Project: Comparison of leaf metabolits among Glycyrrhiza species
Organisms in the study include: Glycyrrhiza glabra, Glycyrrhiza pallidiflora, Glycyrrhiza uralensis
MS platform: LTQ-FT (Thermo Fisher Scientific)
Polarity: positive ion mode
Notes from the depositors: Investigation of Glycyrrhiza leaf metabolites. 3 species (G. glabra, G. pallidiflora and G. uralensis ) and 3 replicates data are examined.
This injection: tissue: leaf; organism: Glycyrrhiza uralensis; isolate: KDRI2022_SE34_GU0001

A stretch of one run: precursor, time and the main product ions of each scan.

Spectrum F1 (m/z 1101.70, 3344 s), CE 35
peak 665.31 I=100, peak 647.28 I=29, peak 1083.59 I=23, peak 1043.45 I=19, peak 485.32 I=16, peak 607.37 I=10, peak 891.58 I=8, peak 486.30 I=6, peak 892.53 I=5, peak 988.58 I=5, peak 970.41 I=4, peak 339.27 I=4

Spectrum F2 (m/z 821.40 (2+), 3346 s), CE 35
peak 812.67 I=100, peak 682.46 I=77, peak 1226.55 I=60, peak 804.23 I=58, peak 668.40 I=57, peak 739.03 I=49, peak 1246.69 I=44, peak 1169.49 I=43, peak 1133.55 I=36, peak 1227.53 I=32, peak 733.77 I=28, peak 725.05 I=28, peak 478.24 I=25, peak 702.08 I=25, peak 1247.62 I=25, peak 690.83 I=22, peak 676.87 I=21, peak 396.32 I=20

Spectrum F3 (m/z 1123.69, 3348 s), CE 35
peak 1065.64 I=100, peak 1105.67 I=24, peak 994.62 I=7

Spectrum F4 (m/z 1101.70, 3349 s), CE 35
peak 665.36 I=100, peak 647.25 I=28, peak 1083.54 I=24, peak 1043.41 I=17, peak 485.33 I=15, peak 607.29 I=11, peak 891.33 I=8, peak 892.49 I=6, peak 486.35 I=5, peak 988.50 I=4

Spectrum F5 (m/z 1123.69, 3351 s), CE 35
peak 1065.61 I=100, peak 1105.65 I=24, peak 994.59 I=8

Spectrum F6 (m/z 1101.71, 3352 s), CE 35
peak 665.38 I=100, peak 647.26 I=27, peak 1083.65 I=26, peak 1043.38 I=20, peak 485.34 I=19, peak 607.35 I=10, peak 892.42 I=8, peak 891.41 I=7, peak 339.17 I=7, peak 486.39 I=5, peak 632.30 I=5, peak 504.26 I=5, peak 970.49 I=4

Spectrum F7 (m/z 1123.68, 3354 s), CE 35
peak 1065.62 I=100, peak 1105.64 I=25, peak 994.56 I=7, peak 1037.64 I=4

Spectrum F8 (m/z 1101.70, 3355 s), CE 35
peak 665.28 I=100, peak 647.36 I=28, peak 1083.61 I=28, peak 485.30 I=19, peak 1043.41 I=18, peak 607.22 I=10, peak 486.25 I=7, peak 892.47 I=6, peak 970.43 I=5, peak 891.52 I=5, peak 504.34 I=4, peak 745.36 I=4

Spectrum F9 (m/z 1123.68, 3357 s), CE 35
peak 1065.62 I=100, peak 1105.67 I=23, peak 994.59 I=8

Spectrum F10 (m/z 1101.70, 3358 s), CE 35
peak 665.36 I=100, peak 647.25 I=26, peak 1083.54 I=24, peak 1043.38 I=19, peak 485.32 I=16, peak 607.38 I=10, peak 486.21 I=9, peak 891.36 I=7, peak 892.47 I=7, peak 504.26 I=5, peak 339.19 I=5, peak 598.37 I=5, peak 833.98 I=5, peak 536.20 I=4

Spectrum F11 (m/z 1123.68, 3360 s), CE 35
peak 1065.62 I=100, peak 1105.66 I=25, peak 994.60 I=8, peak 1037.65 I=4

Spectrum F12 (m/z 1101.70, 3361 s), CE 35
peak 665.35 I=100, peak 1083.57 I=32, peak 647.27 I=25, peak 1043.47 I=21, peak 485.31 I=14, peak 607.27 I=10, peak 892.29 I=8, peak 970.56 I=6, peak 504.23 I=5, peak 339.27 I=5, peak 745.44 I=5, peak 891.42 I=5, peak 486.26 I=5

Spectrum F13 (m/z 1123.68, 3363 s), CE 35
peak 1065.62 I=100, peak 1105.68 I=24, peak 994.58 I=7, peak 1066.67 I=4

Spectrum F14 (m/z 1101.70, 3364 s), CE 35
peak 665.26 I=100, peak 647.36 I=28, peak 1083.67 I=24, peak 1043.46 I=17, peak 485.33 I=14, peak 607.28 I=10, peak 486.31 I=8, peak 339.28 I=5, peak 891.46 I=5, peak 892.38 I=5, peak 970.55 I=5, peak 632.40 I=5, peak 834.56 I=4

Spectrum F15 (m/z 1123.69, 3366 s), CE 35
peak 1065.61 I=100, peak 1105.65 I=25, peak 994.56 I=7, peak 1037.62 I=4

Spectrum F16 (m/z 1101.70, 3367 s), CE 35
peak 665.36 I=100, peak 647.37 I=23, peak 1083.64 I=22, peak 1043.42 I=15, peak 485.31 I=14, peak 607.27 I=7, peak 486.26 I=6, peak 970.42 I=6, peak 891.41 I=6, peak 892.46 I=5, peak 504.23 I=5, peak 632.37 I=4, peak 514.25 I=4, peak 834.08 I=4

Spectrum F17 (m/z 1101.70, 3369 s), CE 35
peak 665.36 I=100, peak 1083.52 I=27, peak 647.27 I=24, peak 1043.44 I=17, peak 485.28 I=16, peak 892.35 I=7, peak 607.32 I=7, peak 339.27 I=6, peak 891.36 I=5, peak 486.34 I=5, peak 391.26 I=4

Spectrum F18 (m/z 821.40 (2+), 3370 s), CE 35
peak 812.73 I=100, peak 804.20 I=40, peak 682.33 I=37, peak 738.93 I=30, peak 682.94 I=29, peak 1246.63 I=29, peak 1226.57 I=28, peak 805.01 I=26, peak 668.30 I=26, peak 1169.46 I=22, peak 1133.41 I=22, peak 733.67 I=22, peak 725.13 I=20, peak 799.20 I=20, peak 1227.54 I=19, peak 813.53 I=18, peak 478.28 I=18, peak 1170.61 I=17

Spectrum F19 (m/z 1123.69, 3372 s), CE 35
peak 1065.63 I=100, peak 1105.66 I=24, peak 994.58 I=8, peak 1037.62 I=4

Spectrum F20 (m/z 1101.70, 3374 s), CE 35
peak 665.37 I=100, peak 647.38 I=29, peak 1083.59 I=27, peak 1043.43 I=22, peak 485.35 I=16, peak 486.26 I=9, peak 891.40 I=8, peak 607.40 I=7, peak 892.40 I=6, peak 970.30 I=6, peak 504.28 I=5, peak 339.23 I=4

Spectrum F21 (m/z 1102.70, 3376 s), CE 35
peak 666.38 I=100, peak 665.30 I=73, peak 1084.67 I=56, peak 648.34 I=36, peak 1044.56 I=26, peak 486.31 I=21, peak 647.25 I=19, peak 485.40 I=15, peak 892.27 I=13, peak 893.42 I=12, peak 608.31 I=9, peak 607.34 I=9, peak 971.46 I=9, peak 339.35 I=6, peak 504.22 I=6, peak 357.32 I=6, peak 989.56 I=5, peak 391.22 I=5

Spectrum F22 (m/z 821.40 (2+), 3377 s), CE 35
peak 812.67 I=100, peak 682.46 I=92, peak 668.49 I=72, peak 804.21 I=69, peak 1169.51 I=46, peak 1226.53 I=41, peak 1246.65 I=38, peak 733.68 I=33, peak 1247.64 I=29, peak 1227.59 I=29, peak 478.31 I=28, peak 1133.57 I=27, peak 805.00 I=27, peak 676.86 I=23, peak 739.33 I=23, peak 962.49 I=23, peak 798.87 I=21, peak 690.97 I=20

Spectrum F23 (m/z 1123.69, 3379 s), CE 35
peak 1065.60 I=100, peak 1105.64 I=23, peak 994.58 I=7

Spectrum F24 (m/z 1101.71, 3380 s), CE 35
peak 665.25 I=100, peak 1083.54 I=24, peak 647.28 I=22, peak 1043.45 I=20, peak 485.33 I=16, peak 607.27 I=8, peak 891.43 I=6, peak 970.38 I=6, peak 339.32 I=6, peak 745.26 I=6, peak 486.17 I=5, peak 875.08 I=4

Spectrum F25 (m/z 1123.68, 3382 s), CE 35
peak 1065.60 I=100, peak 1105.68 I=25, peak 994.59 I=8, peak 1037.59 I=4

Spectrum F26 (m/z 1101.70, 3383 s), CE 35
peak 665.28 I=100, peak 647.32 I=29, peak 1083.56 I=25, peak 1043.42 I=17, peak 485.29 I=15, peak 607.29 I=11, peak 891.45 I=8, peak 892.40 I=7, peak 486.29 I=6, peak 504.23 I=5, peak 970.54 I=4

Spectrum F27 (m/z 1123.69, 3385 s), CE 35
peak 1065.62 I=100, peak 1105.67 I=23, peak 994.61 I=7, peak 1095.64 I=4

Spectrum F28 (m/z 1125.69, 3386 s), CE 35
peak 1067.65 I=100, peak 1066.58 I=63, peak 1107.71 I=25, peak 1106.80 I=14, peak 996.62 I=5

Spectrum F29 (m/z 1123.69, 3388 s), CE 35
peak 1065.63 I=100, peak 1105.66 I=23, peak 994.58 I=6, peak 1066.76 I=4

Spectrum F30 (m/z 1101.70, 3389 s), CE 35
peak 665.27 I=100, peak 1083.60 I=30, peak 647.34 I=27, peak 485.34 I=13, peak 1043.50 I=13, peak 607.45 I=8, peak 486.26 I=7, peak 970.59 I=7, peak 892.40 I=6, peak 632.31 I=5, peak 891.32 I=5

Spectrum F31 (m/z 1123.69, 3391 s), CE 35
peak 1065.62 I=100, peak 1105.68 I=25, peak 994.57 I=8, peak 1037.65 I=4

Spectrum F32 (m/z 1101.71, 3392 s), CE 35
peak 665.35 I=100, peak 647.28 I=27, peak 1083.56 I=27, peak 485.29 I=16, peak 1043.62 I=14, peak 607.36 I=12, peak 891.44 I=7, peak 486.26 I=7, peak 970.59 I=5, peak 598.30 I=5, peak 892.33 I=4, peak 632.43 I=4, peak 339.08 I=4

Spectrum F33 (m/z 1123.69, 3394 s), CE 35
peak 1065.64 I=100, peak 1105.67 I=25, peak 994.61 I=8

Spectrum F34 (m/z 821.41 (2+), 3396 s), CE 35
peak 812.69 I=100, peak 682.31 I=71, peak 804.28 I=53, peak 739.01 I=51, peak 1226.57 I=46, peak 813.52 I=44, peak 1169.45 I=43, peak 668.48 I=42, peak 799.19 I=35, peak 682.98 I=34, peak 725.15 I=34, peak 691.08 I=33, peak 733.56 I=32, peak 1246.56 I=29, peak 1133.53 I=26, peak 478.19 I=25, peak 804.91 I=22, peak 1227.54 I=22

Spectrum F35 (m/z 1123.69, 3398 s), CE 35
peak 1065.64 I=100, peak 1105.65 I=24, peak 994.57 I=8

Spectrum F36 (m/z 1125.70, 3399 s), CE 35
peak 1067.70 I=100, peak 1066.82 I=59, peak 1107.66 I=28, peak 1106.65 I=12, peak 1066.05 I=8, peak 996.59 I=7, peak 995.59 I=6

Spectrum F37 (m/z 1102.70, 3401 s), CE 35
peak 666.37 I=100, peak 665.22 I=63, peak 1084.72 I=46, peak 648.34 I=26, peak 1044.53 I=20, peak 892.46 I=17, peak 485.32 I=15, peak 647.30 I=14, peak 486.33 I=14, peak 607.31 I=13, peak 1043.79 I=12, peak 1084.10 I=9, peak 893.46 I=8, peak 989.49 I=7, peak 487.30 I=6, peak 746.32 I=5, peak 598.27 I=5, peak 632.89 I=4

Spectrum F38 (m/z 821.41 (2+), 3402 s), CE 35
peak 812.75 I=100, peak 682.56 I=55, peak 804.22 I=50, peak 668.51 I=49, peak 1226.51 I=43, peak 813.50 I=35, peak 1169.48 I=35, peak 739.54 I=35, peak 1133.51 I=34, peak 1227.67 I=34, peak 1246.56 I=29, peak 702.22 I=28, peak 677.09 I=27, peak 725.04 I=26, peak 733.56 I=22, peak 804.93 I=22, peak 478.27 I=21, peak 792.05 I=21

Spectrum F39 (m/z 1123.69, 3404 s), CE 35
peak 1065.63 I=100, peak 1105.65 I=23, peak 994.61 I=7, peak 1037.68 I=4

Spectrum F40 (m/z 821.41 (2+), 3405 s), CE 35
peak 682.49 I=100, peak 813.03 I=87, peak 668.58 I=64, peak 812.37 I=52, peak 1226.54 I=52, peak 1169.57 I=51, peak 804.19 I=50, peak 1246.62 I=48, peak 739.08 I=48, peak 1133.60 I=47, peak 733.56 I=42, peak 799.14 I=35, peak 691.08 I=33, peak 962.39 I=32, peak 1227.52 I=29, peak 725.09 I=27, peak 677.18 I=27, peak 1247.68 I=23

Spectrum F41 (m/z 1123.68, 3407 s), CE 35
peak 1065.62 I=100, peak 1105.66 I=25, peak 994.60 I=8

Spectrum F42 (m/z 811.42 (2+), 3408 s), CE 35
peak 736.71 I=100, peak 680.15 I=53, peak 737.47 I=28, peak 788.45 I=20, peak 1165.60 I=15, peak 680.95 I=12, peak 722.71 I=11, peak 1164.57 I=11, peak 666.15 I=10, peak 1222.57 I=8, peak 793.99 I=7, peak 1221.58 I=6, peak 1066.51 I=6, peak 728.18 I=5, peak 793.23 I=5, peak 1065.46 I=5, peak 801.83 I=5, peak 1166.61 I=4

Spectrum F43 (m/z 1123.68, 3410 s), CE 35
peak 1065.62 I=100, peak 1105.65 I=26, peak 994.60 I=7, peak 1037.61 I=4, peak 1095.75 I=4

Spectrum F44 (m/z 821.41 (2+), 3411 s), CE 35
peak 812.70 I=100, peak 682.47 I=74, peak 668.46 I=54, peak 804.58 I=51, peak 1226.57 I=50, peak 1169.60 I=48, peak 739.19 I=46, peak 799.16 I=42, peak 725.06 I=37, peak 1246.62 I=35, peak 1133.55 I=33, peak 691.15 I=29, peak 733.61 I=29, peak 1227.55 I=24, peak 478.21 I=24, peak 1247.67 I=22, peak 701.88 I=20, peak 1134.52 I=19

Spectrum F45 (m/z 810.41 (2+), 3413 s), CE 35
peak 736.51 I=100, peak 679.99 I=55, peak 1164.52 I=21, peak 788.10 I=16, peak 722.63 I=14, peak 666.01 I=13, peak 793.41 I=10, peak 1065.44 I=9, peak 1221.55 I=8, peak 1165.52 I=8, peak 727.77 I=5, peak 994.49 I=5

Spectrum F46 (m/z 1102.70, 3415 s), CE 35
peak 666.36 I=100, peak 665.30 I=97, peak 1044.52 I=45, peak 1084.72 I=43, peak 647.36 I=31, peak 648.44 I=30, peak 485.26 I=25, peak 486.44 I=16, peak 608.26 I=15, peak 892.45 I=14, peak 339.21 I=13, peak 487.25 I=10, peak 504.27 I=10, peak 1083.90 I=9, peak 891.83 I=8, peak 893.38 I=8, peak 607.43 I=8, peak 971.68 I=8

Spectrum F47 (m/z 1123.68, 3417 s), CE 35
peak 1065.62 I=100, peak 1105.66 I=24, peak 994.60 I=8, peak 1066.72 I=4

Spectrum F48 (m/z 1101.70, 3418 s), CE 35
peak 665.37 I=100, peak 1083.68 I=30, peak 647.35 I=29, peak 1043.45 I=15, peak 485.32 I=12, peak 607.33 I=10, peak 892.39 I=7, peak 486.27 I=5, peak 891.42 I=5, peak 339.19 I=5, peak 632.41 I=4

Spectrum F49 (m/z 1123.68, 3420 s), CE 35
peak 1065.64 I=100, peak 1105.65 I=24, peak 994.58 I=7

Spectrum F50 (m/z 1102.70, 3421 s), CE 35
peak 666.31 I=100, peak 665.29 I=66, peak 1084.76 I=41, peak 1044.50 I=31, peak 648.42 I=30, peak 647.29 I=18, peak 486.38 I=17, peak 485.32 I=17, peak 608.42 I=16, peak 1084.12 I=11, peak 989.62 I=10, peak 893.61 I=8, peak 1074.74 I=7, peak 892.51 I=7, peak 607.24 I=7, peak 746.57 I=6, peak 599.20 I=6, peak 339.18 I=6
